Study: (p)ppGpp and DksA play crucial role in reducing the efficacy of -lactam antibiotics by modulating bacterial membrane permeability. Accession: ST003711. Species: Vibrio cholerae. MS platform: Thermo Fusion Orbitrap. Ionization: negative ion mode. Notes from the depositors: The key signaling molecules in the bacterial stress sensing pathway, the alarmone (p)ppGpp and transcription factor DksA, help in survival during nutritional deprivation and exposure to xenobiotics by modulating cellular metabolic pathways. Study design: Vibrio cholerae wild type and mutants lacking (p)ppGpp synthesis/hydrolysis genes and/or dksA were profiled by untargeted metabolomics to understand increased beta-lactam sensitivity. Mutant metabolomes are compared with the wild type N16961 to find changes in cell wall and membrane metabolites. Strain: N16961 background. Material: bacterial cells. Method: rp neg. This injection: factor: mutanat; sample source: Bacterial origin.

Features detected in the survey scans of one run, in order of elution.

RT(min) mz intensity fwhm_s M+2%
1.62 218.876 8.2e3 11 -
1.62 182.919 7.5e3 16 -
1.62 287.942 7.5e3 12 -
1.62 319.984 7.2e3 11 -
1.62 246.865 6.8e3 58 -
1.62 377.844 6.8e3 67 -
1.62 232.988 6.1e3 11 -
1.62 114.990 5.5e3 57 -
1.62 361.873 4.9e3 16 -
1.62 388.891 4.8e3 12 -
1.62 343.867 4.4e3 32 -
1.62 124.040 4.2e3 25 -
1.62 363.893 4.0e3 9 -
1.62 501.912 3.2e3 12 -
1.62 150.934 2.9e3 18 -
1.65 148.919 1.8e4 88 -
1.65 169.012 1.1e4 16 -
1.65 234.856 9.8e3 51 -
1.65 186.898 6.1e3 34 -
1.65 261.866 4.2e3 9 -
1.65 165.929 3.9e3 30 -
1.65 168.887 3.9e3 21 -
1.65 102.028 3.5e3 19 -
1.67 275.880 2.6e4 67 -
1.67 272.958 2.0e4 12 -
1.67 209.949 1.5e4 44 -
1.67 189.871 1.2e4 67 -
1.67 237.908 6.4e3 78 -
1.67 311.100 5.4e3 16 -
1.67 511.792 5.2e3 42 -
1.67 628.057 4.6e3 16 -
1.67 163.040 4.1e3 25 -
1.67 129.867 3.6e3 23 -
1.70 136.028 2.9e4 5 -
1.70 264.010 7.0e3 9 -
1.70 372.070 6.9e3 14 -
1.70 327.859 5.9e3 28 -
1.70 263.956 5.0e3 48 -
1.70 322.940 4.6e3 9 -
1.70 307.896 4.4e3 51 -
